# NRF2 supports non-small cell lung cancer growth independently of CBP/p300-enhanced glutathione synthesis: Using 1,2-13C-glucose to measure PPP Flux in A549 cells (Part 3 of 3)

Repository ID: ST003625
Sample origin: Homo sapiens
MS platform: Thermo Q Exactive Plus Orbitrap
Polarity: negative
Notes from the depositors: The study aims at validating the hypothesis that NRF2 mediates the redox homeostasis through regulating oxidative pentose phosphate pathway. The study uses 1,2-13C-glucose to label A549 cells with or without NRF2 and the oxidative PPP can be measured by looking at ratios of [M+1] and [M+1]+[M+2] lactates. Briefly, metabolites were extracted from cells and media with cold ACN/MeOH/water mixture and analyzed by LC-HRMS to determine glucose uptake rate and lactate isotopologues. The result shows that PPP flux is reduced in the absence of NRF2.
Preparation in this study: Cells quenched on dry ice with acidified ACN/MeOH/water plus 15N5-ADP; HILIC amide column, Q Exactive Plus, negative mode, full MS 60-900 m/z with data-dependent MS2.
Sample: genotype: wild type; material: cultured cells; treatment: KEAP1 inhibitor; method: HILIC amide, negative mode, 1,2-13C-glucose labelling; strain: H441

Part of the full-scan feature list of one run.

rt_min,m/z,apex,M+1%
3.63,744.721,3.9e5,-
3.63,552.764,3.4e5,-
3.63,560.824,3.4e5,-
3.63,286.854,3.3e5,-
3.63,228.934,3.0e5,-
3.63,506.852,2.8e5,-
3.63,632.728,1.6e6,-
3.63,120.927,4.5e5,-
3.63,732.704,4.0e5,-
3.64,381.847,7.7e5,-
3.64,616.754,3.7e5,-
3.64,468.802,3.2e5,-
3.64,718.688,3.1e5,-
3.64,450.829,2.9e5,-
3.64,90.027,1.8e6,-
3.64,302.065,1.6e6,10
3.64,386.026,3.6e5,-
3.65,134.046,2.1e6,-
3.65,129.054,3.8e5,-
3.65,128.954,3.8e5,-
3.65,371.047,3.4e5,-
3.66,132.928,7.5e5,-
3.66,289.102,6.0e5,15
3.66,132.056,8.0e5,-
3.66,146.925,2.9e5,-
3.67,103.039,4.0e5,-
3.67,90.027,2.6e6,7
3.67,111.019,1.2e6,-
3.67,214.012,7.3e5,-
3.67,125.023,3.4e5,-
3.68,88.039,1.8e6,4
3.68,135.067,7.7e5,-
3.68,115.030,4.6e5,-
3.68,134.046,3.1e6,-
3.68,198.038,3.4e5,-
3.69,307.112,1.2e6,17
3.69,263.097,5.3e5,16
3.69,157.011,6.0e5,-
3.69,231.135,5.0e5,11
3.69,189.040,4.7e5,-
